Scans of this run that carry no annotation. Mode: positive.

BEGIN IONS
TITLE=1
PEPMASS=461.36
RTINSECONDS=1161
85.084 336
99.079 311
113.118 68
141.072 799
149.076 85
155.062 624
289.061 999
302.328 77
303.172 749
307.139 368
321.183 288
387.197 81
401.081 145
403.258 103
405.305 70
426.233 65
443.283 623
444.238 304
END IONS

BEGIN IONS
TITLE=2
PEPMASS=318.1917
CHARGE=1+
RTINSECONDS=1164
95.108 52
97.106 147
99.047 160
101.131 64
109.141 60
111.075 55
113.041 76
115.133 74
123.097 59
125.126 60
127.053 51
140.942 53
157.008 346
169.044 108
242.988 76
283.193 98
300.324 128
301.135 999
END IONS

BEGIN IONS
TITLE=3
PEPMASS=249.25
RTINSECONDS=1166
118.113 245
132.100 999
187.213 28
189.067 38
191.188 23
203.113 46
207.218 32
221.166 25
231.147 262
END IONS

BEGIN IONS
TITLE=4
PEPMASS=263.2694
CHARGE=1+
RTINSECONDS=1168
104.992 49
132.138 999
146.154 23
245.154 22
END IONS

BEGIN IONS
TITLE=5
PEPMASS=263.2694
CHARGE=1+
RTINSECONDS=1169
132.097 999
146.178 33
245.165 142
END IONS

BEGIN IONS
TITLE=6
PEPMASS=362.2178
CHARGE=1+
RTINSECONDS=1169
97.098 124
99.118 152
101.131 95
111.109 63
113.020 125
123.035 125
132.169 62
157.082 83
181.123 47
215.190 69
285.192 52
302.153 85
303.193 51
318.240 50
327.154 46
344.317 433
345.137 839
362.222 999
END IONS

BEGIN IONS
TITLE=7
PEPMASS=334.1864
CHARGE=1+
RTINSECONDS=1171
99.010 207
101.066 275
109.117 181
113.073 230
131.083 145
141.035 123
157.020 142
167.203 206
169.112 206
171.128 221
215.128 179
228.975 105
274.247 319
288.288 111
299.084 246
306.258 197
316.231 881
317.155 999
END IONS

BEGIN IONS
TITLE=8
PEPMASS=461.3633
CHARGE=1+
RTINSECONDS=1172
92.962 28
119.064 32
123.081 37
149.023 999
222.777 31
244.973 37
255.119 94
374.712 32
421.167 32
426.934 33
END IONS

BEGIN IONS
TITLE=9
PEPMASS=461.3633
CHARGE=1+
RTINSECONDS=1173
85.106 432
99.082 457
113.115 96
141.123 881
149.022 105
155.129 686
289.152 999
303.095 972
307.191 364
321.177 348
401.286 244
403.295 173
405.255 94
415.365 86
425.288 90
443.251 734
444.356 332
452.684 79
END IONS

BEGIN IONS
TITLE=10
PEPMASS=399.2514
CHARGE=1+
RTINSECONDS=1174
199.012 149
255.151 26
299.129 999
381.193 66
END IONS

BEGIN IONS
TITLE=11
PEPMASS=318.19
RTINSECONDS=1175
97.054 137
99.126 160
101.070 60
109.037 67
113.123 71
115.041 79
123.097 62
125.043 45
127.104 40
141.079 53
157.054 375
169.184 94
183.162 48
241.153 39
243.160 63
283.196 113
300.035 152
301.162 999
END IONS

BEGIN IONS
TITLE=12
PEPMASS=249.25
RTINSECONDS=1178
118.158 318
123.096 22
132.101 999
175.113 24
187.213 26
189.117 37
191.176 28
203.114 42
207.079 38
221.255 28
231.155 212
232.067 20
END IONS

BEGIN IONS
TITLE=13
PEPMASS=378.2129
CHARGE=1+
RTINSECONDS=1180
95.072 161
97.072 476
99.026 401
101.076 151
111.055 213
113.030 286
115.073 335
123.140 273
140.823 113
142.040 178
157.069 347
159.109 113
171.151 139
248.099 320
318.344 297
343.212 220
360.232 999
361.159 857
END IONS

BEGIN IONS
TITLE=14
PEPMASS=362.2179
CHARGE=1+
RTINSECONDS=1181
97.109 136
99.081 189
113.138 126
115.154 73
123.124 52
137.167 39
157.127 119
181.102 41
231.247 57
232.289 46
243.193 48
285.239 44
302.290 111
303.253 82
327.207 142
334.302 39
344.303 331
345.266 999
END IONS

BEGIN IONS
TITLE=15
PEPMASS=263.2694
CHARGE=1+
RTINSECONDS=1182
104.992 54
132.138 999
245.154 22
END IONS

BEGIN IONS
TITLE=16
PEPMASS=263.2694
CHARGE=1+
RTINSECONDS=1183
132.100 999
146.176 27
245.170 136
END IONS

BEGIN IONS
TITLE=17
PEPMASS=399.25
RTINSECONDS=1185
199.056 151
255.159 34
299.144 999
381.260 64
END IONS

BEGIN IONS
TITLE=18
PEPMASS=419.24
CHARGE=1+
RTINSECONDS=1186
127.109 431
149.071 129
195.148 73
271.109 74
275.126 712
293.110 243
331.275 95
359.115 261
361.234 130
363.244 197
373.211 118
375.265 68
377.143 65
383.176 137
391.270 80
401.277 999
402.285 214
410.483 76
END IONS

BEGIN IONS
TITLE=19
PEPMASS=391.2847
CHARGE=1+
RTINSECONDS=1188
97.121 66
101.098 58
113.124 467
114.156 153
149.037 999
149.993 535
157.156 113
167.026 214
168.105 119
261.218 153
262.147 254
279.161 517
280.163 795
304.174 59
332.295 94
357.258 244
374.293 517
375.204 611
END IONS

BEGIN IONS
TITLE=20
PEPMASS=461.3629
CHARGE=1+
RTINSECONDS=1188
113.145 94
141.116 758
149.108 128
155.175 607
255.203 86
289.068 999
303.256 814
307.164 366
321.213 284
329.298 82
373.233 70
401.273 215
403.412 78
417.367 89
425.227 81
426.339 103
443.286 719
444.241 443
END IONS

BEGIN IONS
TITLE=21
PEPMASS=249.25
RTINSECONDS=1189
118.148 285
132.134 999
187.178 31
189.161 32
203.202 58
207.209 32
231.158 236
END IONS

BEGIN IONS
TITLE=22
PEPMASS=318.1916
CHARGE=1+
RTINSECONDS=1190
95.087 47
97.054 113
99.051 154
101.114 53
109.115 49
111.132 41
115.139 67
123.093 49
125.105 45
156.987 296
165.157 38
169.162 77
183.113 35
243.094 84
258.024 38
283.145 101
300.310 171
301.120 999
END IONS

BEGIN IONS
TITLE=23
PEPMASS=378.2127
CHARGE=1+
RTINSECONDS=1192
99.065 316
101.137 103
111.084 102
113.086 237
115.077 290
123.118 182
124.152 73
139.160 72
141.174 161
157.083 228
196.147 70
231.089 108
248.217 161
318.149 243
342.311 92
343.283 186
360.287 999
361.210 617
END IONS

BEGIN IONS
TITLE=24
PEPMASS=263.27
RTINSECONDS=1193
104.992 64
132.139 999
146.154 21
245.154 28
END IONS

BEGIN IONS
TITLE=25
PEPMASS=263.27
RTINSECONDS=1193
132.119 999
146.169 28
217.166 23
245.178 145
END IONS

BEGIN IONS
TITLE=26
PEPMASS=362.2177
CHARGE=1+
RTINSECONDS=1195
97.047 132
99.025 182
101.059 76
113.077 169
115.141 57
123.130 68
141.030 55
157.012 193
169.131 60
171.095 65
215.150 73
232.100 66
299.118 53
301.996 142
303.178 58
327.141 164
344.280 432
345.237 999
END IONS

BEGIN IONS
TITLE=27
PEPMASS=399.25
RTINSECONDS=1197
199.069 154
255.140 29
299.113 999
381.250 62
END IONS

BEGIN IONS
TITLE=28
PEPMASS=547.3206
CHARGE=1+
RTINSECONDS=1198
305.202 251
361.187 116
379.228 97
417.245 214
435.276 185
470.335 93
471.299 102
485.510 84
487.366 245
489.398 154
501.413 115
503.406 95
511.227 117
512.248 118
528.610 140
529.438 999
530.309 485
538.224 100
END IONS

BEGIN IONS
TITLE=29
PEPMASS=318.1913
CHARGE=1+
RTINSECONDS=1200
97.022 108
99.023 165
101.024 59
109.101 66
113.046 66
115.077 57
123.084 62
127.094 51
141.155 43
157.043 401
165.143 41
169.112 122
183.156 47
243.088 67
258.178 50
283.129 107
300.351 227
301.146 999
END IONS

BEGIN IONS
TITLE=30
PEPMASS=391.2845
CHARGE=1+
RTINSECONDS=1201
71.067 196
97.084 87
99.078 127
113.123 425
149.080 999
149.991 445
157.179 137
167.048 217
168.093 102
260.975 149
262.156 200
279.207 489
280.195 840
332.164 135
357.180 131
374.297 413
375.197 661
384.293 83
END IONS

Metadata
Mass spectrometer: LTQ Velos ETD
Method: LC-MS/MS lipidomics, positive mode
Run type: blank
Title: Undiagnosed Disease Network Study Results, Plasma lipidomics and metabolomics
